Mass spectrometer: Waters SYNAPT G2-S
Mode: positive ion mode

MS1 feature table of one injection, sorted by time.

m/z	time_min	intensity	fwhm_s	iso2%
470.7259	8.87	1.4e3	25	-
252.0777	8.87	1.3e3	17	-
201.1167	8.87	1.3e3	20	-
730.5171	8.87	1.2e3	20	-
606.6339	8.87	1.2e3	32	-
522.6524	8.87	1.2e3	20	-
552.6748	8.87	1.2e3	20	-
790.5255	8.87	1.2e3	28	-
444.6850	8.87	1.2e3	32	-
310.1151	8.87	1.1e3	17	-
510.7395	8.87	1.0e3	17	-
572.6285	8.87	9.8e2	28	-
566.7055	8.87	9.3e2	21	-
571.6323	8.87	9.0e2	25	-
608.6399	8.87	8.8e2	20	-
534.6989	8.87	8.5e2	17	-
830.4759	8.87	8.1e2	21	-
756.5616	8.87	8.0e2	20	-
222.0448	8.87	6.7e2	24	-
712.5462	8.87	6.6e2	28	-
318.7822	8.87	6.4e2	25	-
620.5895	8.87	6.2e2	25	-
674.5873	8.87	6.2e2	25	-
573.6308	8.87	6.0e2	25	-
222.8235	8.87	5.8e2	28	-
224.8206	8.87	5.8e2	20	-
439.1871	8.87	5.6e2	32	-
792.5282	8.87	5.6e2	25	-
332.8157	8.87	5.4e2	25	-
113.1081	8.87	5.3e2	25	-
714.6172	8.87	4.9e2	25	-
784.1434	8.87	4.2e2	32	-
587.6029	8.87	4.1e2	20	-
630.5983	8.87	4.0e2	25	-
632.6020	8.87	3.9e2	28	-
836.5313	8.87	3.9e2	33	-
558.6165	8.87	3.7e2	25	-
771.5439	8.87	3.4e2	20	-
550.6329	8.93	1.7e3	25	-
728.5216	8.93	1.6e3	25	-
526.6274	8.93	1.4e3	20	-
185.0971	8.93	1.4e3	42	-
646.5762	8.93	1.3e3	25	-
528.6288	8.93	1.0e3	28	-
521.6535	8.93	9.3e2	20	-
583.6190	8.93	9.1e2	28	-
492.6921	8.93	9.1e2	20	-
792.5117	8.93	9.1e2	25	-
398.0942	8.93	8.6e2	17	-
688.5821	8.93	8.4e2	28	-
609.5975	8.93	7.9e2	25	-
726.5439	8.93	7.5e2	17	-
481.6799	8.93	7.0e2	20	-
694.5632	8.93	6.4e2	25	-
497.2370	8.93	6.4e2	49	-
158.0818	8.93	6.0e2	17	-
584.5937	8.93	5.9e2	25	-
480.6806	8.93	5.8e2	17	-
610.5962	8.93	5.8e2	21	-
568.7045	8.93	5.7e2	17	-
494.6886	8.93	5.4e2	20	-
790.5459	8.93	5.1e2	17	-
481.1659	8.93	4.6e2	21	-
516.6938	8.93	4.3e2	25	-
375.2130	9.01	1.8e3	44	-
456.6971	9.01	1.4e3	21	-
409.1814	9.01	1.2e3	60	-
354.7782	9.01	1.1e3	35	-
648.5753	9.01	1.0e3	17	-
512.6583	9.01	9.2e2	32	-
347.1810	9.01	9.0e2	40	-
594.6049	9.01	8.9e2	28	-
828.4898	9.01	7.8e2	28	-
576.6348	9.01	7.8e2	25	-
438.7224	9.01	7.5e2	28	-
788.5505	9.01	7.3e2	20	-
374.7479	9.01	7.2e2	28	-
267.1100	9.01	7.0e2	35	-
453.2073	9.01	6.4e2	60	-
611.6016	9.01	6.3e2	17	-
356.7769	9.01	6.0e2	28	-
582.6212	9.01	5.3e2	20	-
277.1034	9.07	1.4e3	35	-
292.1749	9.07	1.3e3	20	-
345.2087	9.07	1.2e3	12	-
551.6338	9.07	1.1e3	25	-
162.8995	9.07	9.0e2	40	-
326.3791	9.07	8.4e2	32	-
269.1157	9.07	8.2e2	28	-
492.6850	9.07	6.0e2	32	-
514.6642	9.07	5.0e2	28	-
365.1559	9.15	1.6e3	49	-
230.2478	9.15	1.6e3	45	-
150.1126	9.15	1.4e3	28	-
321.1305	9.15	1.2e3	45	-
483.2188	9.15	1.0e3	35	-
395.1663	9.15	6.8e2	57	-
347.1850	9.15	6.2e2	33	-
527.2439	9.15	5.8e2	62	-
390.7169	9.15	5.0e2	32	-
